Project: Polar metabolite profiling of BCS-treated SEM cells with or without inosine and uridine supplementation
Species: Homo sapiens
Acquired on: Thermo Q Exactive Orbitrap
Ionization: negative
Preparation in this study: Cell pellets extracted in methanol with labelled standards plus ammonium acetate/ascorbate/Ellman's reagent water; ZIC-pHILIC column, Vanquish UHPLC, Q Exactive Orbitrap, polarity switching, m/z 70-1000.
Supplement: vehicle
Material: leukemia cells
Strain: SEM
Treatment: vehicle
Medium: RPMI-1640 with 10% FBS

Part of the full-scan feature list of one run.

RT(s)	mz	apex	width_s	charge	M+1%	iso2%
342	408.047	1.2e6	17	-	-	-
342	94.996	7.9e5	5	-	-	-
342	425.003	6.8e5	12	-	-	-
342	407.028	4.8e5	30	-	-	-
342	172.027	4.7e5	14	-	-	-
342	108.004	4.4e5	20	-	-	-
342	735.174	3.9e5	18	-	-	-
342	232.986	2.8e5	10	-	-	-
343	758.969	1.3e6	47	-	-	-
343	396.180	4.0e5	13	-	-	-
343	73.029	3.7e5	16	-	-	-
343	98.994	3.0e5	44	-	-	-
344	165.041	6.6e5	22	-	-	-
344	148.034	2.4e5	8	-	-	-
346	106.997	8.0e5	7	-	-	-
346	417.950	3.5e5	7	-	-	-
346	372.026	2.7e5	9	-	-	-
347	152.986	9.6e5	7	-	-	-
347	122.087	8.4e5	23	-	-	-
347	153.990	5.2e5	13	-	-	-
347	427.054	4.6e5	17	-	-	-
348	116.073	9.8e5	28	-	-	-
348	378.969	5.7e5	30	-	-	-
348	219.015	3.2e5	13	-	-	-
348	760.968	2.9e5	24	-	-	-
348	178.993	2.8e5	13	-	-	-
348	76.748	2.3e5	7	-	-	-
349	123.988	2.4e5	23	-	-	-
350	428.932	1.0e6	12	-	-	-
350	394.885	4.3e5	17	-	-	-
350	822.912	3.2e5	20	-	-	-
351	152.986	8.6e5	10	-	-	-
351	293.176	3.5e5	18	-	-	-
351	156.002	2.4e5	16	-	-	-
351	225.997	2.3e5	10	-	-	-
353	154.016	8.2e5	53	-	-	-
353	828.896	3.9e5	33	-	-	-
353	338.958	3.2e5	15	-	-	-
353	395.037	2.5e5	18	-	-	-
354	372.958	5.6e5	30	-	-	-
354	94.996	4.3e5	8	-	-	-
354	153.990	4.3e5	29	-	-	-
354	242.177	3.7e5	23	-	-	-
354	90.327	1.6e5	15	-	-	-
355	126.969	2.9e5	14	-	-	-
356	212.984	2.8e5	30	-	-	-
357	395.176	1.5e6	13	-	-	-
357	394.915	8.6e5	15	-	-	-
357	306.967	6.2e5	16	-	-	-
357	641.946	5.7e5	14	-	-	-
357	120.071	5.5e5	22	-	-	-
357	277.943	4.6e5	14	-	-	-
357	94.995	2.5e5	8	-	-	-
357	626.954	2.3e5	9	-	-	-
357	307.130	2.2e5	10	-	-	-
358	394.747	7.3e5	9	-	-	-
358	394.877	5.8e5	7	-	-	-
358	137.106	2.4e5	16	-	-	-
358	98.868	1.7e5	12	-	-	-
359	292.965	3.2e5	22	-	-	-
359	257.868	2.2e5	10	-	-	-
361	790.865	5.0e5	13	-	-	-
361	201.026	3.8e5	22	-	-	-
361	110.026	2.0e5	12	-	-	-
362	834.904	5.8e5	18	-	-	-
362	154.997	2.9e5	17	-	-	-
362	396.180	2.7e5	12	-	-	-
362	201.022	2.2e5	15	-	-	-
362	124.989	1.8e5	6	-	-	-
363	814.920	9.8e5	51	-	-	-
363	310.977	2.0e5	9	-	-	-
364	378.969	3.6e5	10	-	-	-
364	203.038	3.6e5	10	-	-	-
364	293.032	3.2e5	9	-	-	-
364	596.977	2.7e5	10	-	-	-
364	395.762	2.6e5	12	-	-	-
364	355.052	2.6e5	8	-	-	-
365	159.012	7.5e5	7	-	-	-
365	187.098	6.0e5	15	-	-	-
365	247.027	5.5e5	5	-	-	-
365	366.986	3.9e5	14	-	-	-
365	365.037	3.8e5	15	-	-	-
365	277.996	2.8e5	12	-	-	-
365	173.006	2.3e5	7	-	-	-
366	146.047	1.0e6	17	-	-	-
366	152.986	7.9e5	18	-	-	-
366	365.994	7.8e5	15	-	-	-
366	324.065	6.1e5	45	-	-	-
366	447.059	5.3e5	15	-	-	-
366	245.030	2.8e5	18	-	-	-
368	394.758	1.6e6	27	-	-	-
368	287.041	6.7e5	16	-	-	-
368	333.046	4.4e5	16	-	-	-
368	291.036	3.9e5	18	-	-	-
368	108.004	3.4e5	22	-	-	-
368	321.001	2.1e5	5	-	-	-
369	395.167	9.4e5	7	-	-	-
369	231.051	7.1e5	16	-	-	-
369	152.997	5.8e5	15	-	-	-
369	294.993	4.4e5	17	-	-	-
369	465.070	4.0e5	15	-	-	-
369	377.052	2.7e5	45	-	-	-
369	390.049	2.4e5	9	-	-	-
370	395.995	6.5e5	13	-	-	-
370	319.048	4.8e5	21	-	-	-
370	503.048	4.2e5	23	-	-	-
370	389.053	2.6e5	14	-	-	-
370	78.906	1.3e5	14	-	-	-
371	593.117	3.3e5	27	-	-	-
371	161.010	3.2e5	15	-	-	-
371	335.062	3.0e5	6	-	-	-
371	665.021	2.8e5	12	-	-	-
371	261.974	2.7e5	6	-	-	-
372	174.985	1.0e6	16	-	-	-
372	274.025	6.0e5	14	-	-	-
372	395.045	5.0e5	15	-	-	-
372	187.026	3.5e5	15	-	-	-
372	288.975	3.4e5	15	-	-	-
372	157.124	3.3e5	106	-	-	-
372	407.064	3.1e5	13	-	-	-
372	437.074	2.8e5	22	-	-	-
372	214.987	2.1e5	20	-	-	-
373	406.992	1.5e6	12	1	22	-
373	394.748	6.5e5	9	-	-	-
373	207.052	6.0e5	16	-	-	-
373	258.000	4.9e5	17	-	-	-
373	425.003	4.7e5	16	-	-	-
373	189.041	4.2e5	16	-	-	-
373	133.016	3.2e5	15	-	-	-
373	232.993	2.6e5	17	-	-	-
373	151.995	1.8e5	17	-	-	-
374	189.022	1.3e6	12	-	-	-
374	274.000	8.2e5	13	-	-	-
374	277.996	5.3e5	10	-	-	-
374	113.026	4.8e5	10	-	-	-
374	188.026	4.5e5	9	-	-	-
374	258.090	4.4e5	17	-	-	-
374	94.996	4.4e5	15	-	-	-
374	382.966	3.3e5	24	-	-	-
374	399.959	2.9e5	10	-	-	-
374	333.018	2.6e5	22	-	-	-
374	493.064	2.5e5	12	-	-	-
374	151.027	2.0e5	9	-	-	-
374	233.048	1.8e5	21	-	-	-
374	112.005	1.7e5	14	-	-	-
374	123.988	1.5e5	16	-	-	-
376	139.991	1.5e6	8	-	-	-
376	265.056	9.3e5	17	-	-	-
376	119.036	7.7e5	17	-	-	-
376	394.915	7.0e5	8	-	-	-
376	124.995	6.3e5	13	-	-	-
376	254.015	5.7e5	6	-	-	-
376	287.058	3.2e5	24	-	-	-
376	169.015	3.0e5	23	-	-	-
376	201.002	2.8e5	13	-	-	-
376	121.000	2.3e5	6	-	-	-
377	303.036	1.6e6	35	-	-	-
377	394.930	1.5e6	8	-	-	-
377	257.970	9.7e5	22	-	-	-
377	460.078	7.8e5	20	-	-	-
377	88.004	7.2e5	10	-	-	-
377	422.061	5.8e5	15	-	-	-
377	323.043	4.6e5	23	-	-	-
377	307.037	3.6e5	14	-	-	-
377	131.025	3.0e5	20	-	-	-
377	297.046	2.9e5	13	-	-	-
377	139.987	2.8e5	28	-	-	-
377	225.997	2.6e5	15	-	-	-
377	101.061	2.4e5	16	-	-	-
377	234.970	1.8e5	8	-	-	-
378	115.005	1.1e6	18	-	-	-
378	218.036	6.2e5	13	-	-	-
378	257.869	4.0e5	17	-	-	-
378	305.970	3.0e5	22	-	-	-
378	232.986	3.0e5	13	-	-	-
378	228.997	2.6e5	8	-	-	-
378	177.980	2.5e5	18	-	-	-
378	123.010	2.1e5	15	-	-	-
378	151.062	2.0e5	15	-	-	-
379	259.046	1.5e6	28	-	-	-
379	113.026	5.7e5	27	-	-	-
379	193.036	2.1e5	14	-	-	-
380	159.031	3.0e5	16	-	-	-
380	217.016	2.6e5	23	-	-	-
380	261.973	2.4e5	12	-	-	-
380	487.094	2.2e5	16	-	-	-
380	286.919	1.9e5	9	-	-	-
380	186.088	1.5e5	8	-	-	-
381	130.024	1.3e6	32	-	-	-
381	88.004	1.2e6	5	-	-	-
381	306.035	9.3e5	15	-	-	-
381	141.021	8.0e5	27	-	-	-
381	523.074	7.7e5	39	-	-	-
381	71.014	5.1e5	8	-	-	-
381	153.020	5.0e5	14	-	-	-
381	375.074	4.8e5	21	-	-	-
381	125.026	2.2e5	20	-	-	-
381	115.078	1.9e5	16	-	-	-
383	201.041	1.0e6	38	-	-	-
383	243.051	9.5e5	27	1	17	-
